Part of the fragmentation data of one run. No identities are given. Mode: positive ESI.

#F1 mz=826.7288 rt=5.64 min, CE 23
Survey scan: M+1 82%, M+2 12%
102.1277 999
128.8276 48
184.0735 143
184.0835 55
202.0895 90
228.9669 107
237.7275 55
337.9543 61
429.2108 58
429.2736 59
480.3830 59
487.7897 58
621.6159 54
625.5802 57
688.5906 51
723.9741 57

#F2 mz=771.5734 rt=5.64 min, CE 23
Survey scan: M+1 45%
184.0733 999
190.0737 615
232.0573 618
294.9027 552
510.3948 541
524.4576 605
526.8824 489

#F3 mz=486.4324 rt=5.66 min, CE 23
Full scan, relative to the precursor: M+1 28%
53.9205 877
66.0318 694
121.9371 651
265.8672 740
452.5185 743
469.1814 999
476.7209 725

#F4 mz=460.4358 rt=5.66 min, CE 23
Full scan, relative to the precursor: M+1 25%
70.0567 798
122.1369 909
155.9742 798
228.9712 999
286.2196 896

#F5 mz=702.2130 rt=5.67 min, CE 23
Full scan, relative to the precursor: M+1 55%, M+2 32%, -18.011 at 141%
80.9482 289
147.9221 301
184.0736 999
226.0635 239
286.2590 310
289.6862 264
299.8162 266
355.0714 705
363.3905 300
371.1022 383
429.0891 639
467.8180 270
581.4856 282

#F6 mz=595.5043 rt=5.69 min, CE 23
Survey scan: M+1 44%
202.0894 999
217.8914 584
228.9635 854
256.2492 547

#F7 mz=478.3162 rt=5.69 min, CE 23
53.4734 859
57.8240 762
68.4998 866
87.2068 774
89.8849 886
127.6533 999
165.8105 843
369.3385 997

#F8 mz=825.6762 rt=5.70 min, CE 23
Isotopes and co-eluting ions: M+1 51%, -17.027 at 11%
117.0910 999
175.1329 991
184.0733 484
186.1147 352
228.9660 472
233.1750 400
283.0988 347
365.9961 354
442.9119 359
456.4250 342
541.3911 434
825.6689 526

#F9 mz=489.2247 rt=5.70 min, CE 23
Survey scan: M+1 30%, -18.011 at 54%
56.0365 17
62.9042 18
62.9240 19
88.9781 35
90.8785 16
139.9122 18
152.0222 16
152.9775 15
191.9244 15
228.9690 19
286.0367 15
377.1881 36
394.8582 19
400.9850 29
433.2498 27
471.4074 25
489.2253 999

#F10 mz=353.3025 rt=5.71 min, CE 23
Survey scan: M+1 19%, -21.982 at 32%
353.3024 999

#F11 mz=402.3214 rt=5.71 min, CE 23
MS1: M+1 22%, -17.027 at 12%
135.9342 910
269.7274 999

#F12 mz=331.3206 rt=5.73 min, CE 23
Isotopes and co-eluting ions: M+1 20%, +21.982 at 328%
54.9072 999
94.1145 904
137.8312 956
140.0014 981
172.8119 856
228.9709 941
297.0341 817

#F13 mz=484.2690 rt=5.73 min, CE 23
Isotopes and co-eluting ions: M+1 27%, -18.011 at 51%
127.1474 71
133.0861 100
228.9617 106
420.9071 73
428.2877 111
462.5528 68
467.3578 159
484.2747 999

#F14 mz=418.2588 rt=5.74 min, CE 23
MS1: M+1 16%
52.8319 809
55.5018 829
77.1855 742
81.6727 893
83.4004 855
93.3646 807
101.5010 906
191.6149 999

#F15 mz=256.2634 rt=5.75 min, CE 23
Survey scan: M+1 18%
256.2632 999

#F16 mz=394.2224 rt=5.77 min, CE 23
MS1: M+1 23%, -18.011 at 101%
64.0625 806
138.0078 717
349.7657 999

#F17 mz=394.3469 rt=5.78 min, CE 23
62.9750 20
228.9688 19
283.9338 18
394.3470 999

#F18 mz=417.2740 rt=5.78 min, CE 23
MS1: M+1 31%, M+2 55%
61.9175 775
95.8852 915
121.9768 893
138.9853 921
180.1759 867
216.0567 803
228.9723 999
233.8158 830
244.0297 969
299.0793 803

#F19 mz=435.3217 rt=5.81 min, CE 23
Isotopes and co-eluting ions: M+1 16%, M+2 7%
58.9506 999
143.9534 851
216.9534 897

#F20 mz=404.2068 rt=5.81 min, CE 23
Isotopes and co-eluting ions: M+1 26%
53.9388 923
60.9640 957
93.9678 880
104.8919 807
119.9552 999
124.8567 866
202.2102 935
222.0964 852
387.9176 919

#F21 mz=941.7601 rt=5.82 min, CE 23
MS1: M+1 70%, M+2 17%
117.0910 999
131.8665 261
175.1324 442
179.9762 282
183.0382 268
233.1746 331
277.7157 285
358.0644 272
395.2716 295
408.7523 285

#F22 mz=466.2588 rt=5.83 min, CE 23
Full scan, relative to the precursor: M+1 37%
104.0287 493
202.0659 912
202.0894 999

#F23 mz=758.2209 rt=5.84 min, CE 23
149.0450 122
167.0558 88
184.0733 494
202.0894 77
221.0847 166
225.0430 131
239.0952 190
281.0507 535
299.0617 999
300.0638 60
341.0185 132
355.0697 441
359.0283 287
369.1242 60
415.0366 430
429.0884 646
503.1075 522
758.2173 86

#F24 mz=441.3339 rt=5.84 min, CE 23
89.8769 23
441.3340 999

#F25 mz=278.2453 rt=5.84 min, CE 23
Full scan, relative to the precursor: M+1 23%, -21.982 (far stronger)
85.9244 127
93.0396 137
140.1503 126
149.0236 341
268.9462 117
270.2060 153
278.2453 999

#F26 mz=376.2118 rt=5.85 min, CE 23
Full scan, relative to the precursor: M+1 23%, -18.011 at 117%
78.9375 578
88.9783 638
93.9465 585
228.9598 585
376.2116 999

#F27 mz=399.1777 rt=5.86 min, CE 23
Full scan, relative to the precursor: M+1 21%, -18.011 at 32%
57.0699 7
63.9352 6
74.9859 6
78.9574 6
86.0461 6
116.1072 19
119.0423 5
134.1177 20
228.9673 9
265.0286 6
296.2925 6
380.3517 9
381.3550 10
399.1777 999

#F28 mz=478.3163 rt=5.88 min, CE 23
72.9143 886
88.8751 910
268.2556 985
286.1054 999
451.2026 906

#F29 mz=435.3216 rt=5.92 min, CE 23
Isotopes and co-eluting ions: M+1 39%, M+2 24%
56.4110 819
75.4854 869
79.9880 872
129.6111 999
154.5666 894
248.5724 777
277.5124 902
422.9945 820

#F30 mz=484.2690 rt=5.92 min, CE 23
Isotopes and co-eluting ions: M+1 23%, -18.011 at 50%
84.9972 71
184.8238 83
456.3333 71
467.3560 142
484.2747 999

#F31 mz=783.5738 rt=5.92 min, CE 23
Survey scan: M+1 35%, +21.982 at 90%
184.0736 999
202.0893 296
203.9425 193
365.1325 197
429.9955 175
445.2434 180
467.3360 192
485.1488 172

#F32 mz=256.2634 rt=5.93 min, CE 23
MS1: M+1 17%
256.2632 999

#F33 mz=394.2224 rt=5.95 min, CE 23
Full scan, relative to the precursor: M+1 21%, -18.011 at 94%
67.9066 484
68.9992 607
88.9779 575
96.1328 516
114.0603 474
206.1819 501
228.9687 999
361.7896 556

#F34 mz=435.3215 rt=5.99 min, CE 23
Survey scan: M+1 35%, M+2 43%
53.0160 696
122.0818 589
213.2641 604
228.9633 999
359.1929 615
382.9071 607
389.3015 638
435.3242 969

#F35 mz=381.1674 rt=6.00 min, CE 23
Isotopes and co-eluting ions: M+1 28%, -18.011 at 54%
294.8755 15
381.1663 999

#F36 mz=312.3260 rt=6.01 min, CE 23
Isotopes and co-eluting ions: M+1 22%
311.9885 8
312.3259 999

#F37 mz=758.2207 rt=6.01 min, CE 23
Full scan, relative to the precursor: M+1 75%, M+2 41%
149.0452 213
167.0556 108
184.0733 761
202.0893 121
221.0849 211
225.0429 68
228.9682 71
239.0953 191
281.0509 577
299.0616 999
341.0183 165
355.0696 593
359.0279 363
369.1221 88
415.0359 470
429.0883 636
475.0047 89
503.1077 699

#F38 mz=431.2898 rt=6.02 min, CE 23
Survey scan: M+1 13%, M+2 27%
86.9706 615
92.8654 644
94.0389 604
104.0258 693
228.9712 999
319.8167 531
361.0246 709
417.5075 650

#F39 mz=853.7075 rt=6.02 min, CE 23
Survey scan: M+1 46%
115.0756 311
117.0909 582
175.1333 999
184.0730 631
233.1752 405
234.8862 266
237.0055 260
329.2426 277
541.3933 406
667.7029 334
724.9504 319

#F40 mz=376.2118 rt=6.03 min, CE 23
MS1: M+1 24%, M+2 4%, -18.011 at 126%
55.0720 815
67.8842 999
72.0975 889
181.8997 995
190.0089 921
262.9960 964

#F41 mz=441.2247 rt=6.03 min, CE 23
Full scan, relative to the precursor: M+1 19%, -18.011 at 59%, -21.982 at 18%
86.0427 10
89.0801 9
96.1104 11
160.8501 9
441.2245 999

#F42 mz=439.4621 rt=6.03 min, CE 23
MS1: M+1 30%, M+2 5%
228.9597 999
228.9728 805
413.4405 842

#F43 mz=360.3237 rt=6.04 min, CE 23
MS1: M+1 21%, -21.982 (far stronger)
360.3235 999

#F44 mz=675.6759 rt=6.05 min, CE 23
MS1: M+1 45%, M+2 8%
71.0833 327
72.9042 283
109.0074 314
145.8379 289
183.7840 280
184.0737 999
202.0895 675
225.8964 359
477.2905 302

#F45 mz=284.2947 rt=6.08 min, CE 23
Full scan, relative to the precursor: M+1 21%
284.2944 999

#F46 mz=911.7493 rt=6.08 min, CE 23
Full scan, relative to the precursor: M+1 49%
117.0913 999
131.8765 268
175.1331 662
228.9646 537
627.2513 342

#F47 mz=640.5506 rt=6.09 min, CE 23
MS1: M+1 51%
67.9464 447
202.0895 999
304.8213 463
318.0219 393

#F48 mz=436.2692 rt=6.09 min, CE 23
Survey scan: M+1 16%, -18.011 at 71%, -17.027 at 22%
69.0091 988
125.0837 932
163.9066 942
301.7206 999
306.7464 912

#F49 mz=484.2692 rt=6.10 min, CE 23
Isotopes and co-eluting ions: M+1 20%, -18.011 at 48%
103.1424 59
198.0534 57
228.9640 94
330.7218 57
422.3735 60
467.3593 98
484.2747 999

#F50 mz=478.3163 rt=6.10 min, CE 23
211.0279 905
437.6608 751
438.6527 734
445.0147 771
475.2485 999

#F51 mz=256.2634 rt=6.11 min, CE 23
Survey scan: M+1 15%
256.2631 999

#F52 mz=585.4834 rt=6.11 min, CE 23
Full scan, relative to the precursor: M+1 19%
89.0599 826
107.8901 583
133.0860 999
145.0955 499
221.1965 529
228.9663 954
264.2687 943
481.6693 507
530.3777 684

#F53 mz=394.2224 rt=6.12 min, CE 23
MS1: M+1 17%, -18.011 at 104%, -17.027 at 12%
98.1251 853
228.9730 999

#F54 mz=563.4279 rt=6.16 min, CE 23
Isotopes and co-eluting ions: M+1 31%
475.0034 6
563.4273 999

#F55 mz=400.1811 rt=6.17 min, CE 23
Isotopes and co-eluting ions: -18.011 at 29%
82.9823 22
323.9167 25
400.1813 999

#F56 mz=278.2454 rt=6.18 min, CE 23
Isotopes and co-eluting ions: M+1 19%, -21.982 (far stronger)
108.9388 193
146.8861 177
149.8259 160
228.9668 283
278.2456 999

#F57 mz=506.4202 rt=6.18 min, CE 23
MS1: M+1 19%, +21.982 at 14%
54.0415 696
65.9250 824
79.0028 654
80.9482 738
221.1167 738
341.2684 999

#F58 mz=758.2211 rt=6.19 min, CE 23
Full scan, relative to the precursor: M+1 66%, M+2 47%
149.0451 104
184.0734 469
221.0847 189
239.0953 135
281.0510 411
295.1042 138
299.0618 999
341.0180 92
355.0699 501
359.0293 360
415.0371 411
429.0891 710
431.2180 111
433.2327 239
445.2326 283
446.2365 105
447.2492 155
503.1070 513

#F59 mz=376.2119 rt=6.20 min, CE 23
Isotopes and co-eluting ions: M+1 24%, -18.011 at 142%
88.9782 868
202.0895 999
270.1217 691
369.3307 647
376.2112 743

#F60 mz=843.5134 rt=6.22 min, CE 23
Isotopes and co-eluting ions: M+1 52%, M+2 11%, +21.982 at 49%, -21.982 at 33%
120.9663 57
184.0737 73
202.0891 35
228.9590 51
228.9724 57
283.0182 42
339.2892 74
385.2743 58
407.2550 153
447.2599 37
459.2479 492
505.2322 999
506.2323 30
559.3851 157
583.4650 32
609.0079 30
826.6329 29
843.5082 526

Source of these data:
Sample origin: Homo sapiens
Instrument: Thermo Orbitrap Exploris 240
Preparation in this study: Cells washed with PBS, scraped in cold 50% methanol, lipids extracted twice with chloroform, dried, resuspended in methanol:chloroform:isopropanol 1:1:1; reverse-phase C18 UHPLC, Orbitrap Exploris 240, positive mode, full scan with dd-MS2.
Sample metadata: strain: HFF-hTERT fibroblasts; treatment: mock infection; time: 72 hours post infection; material: cultured fibroblast cells
Dataset: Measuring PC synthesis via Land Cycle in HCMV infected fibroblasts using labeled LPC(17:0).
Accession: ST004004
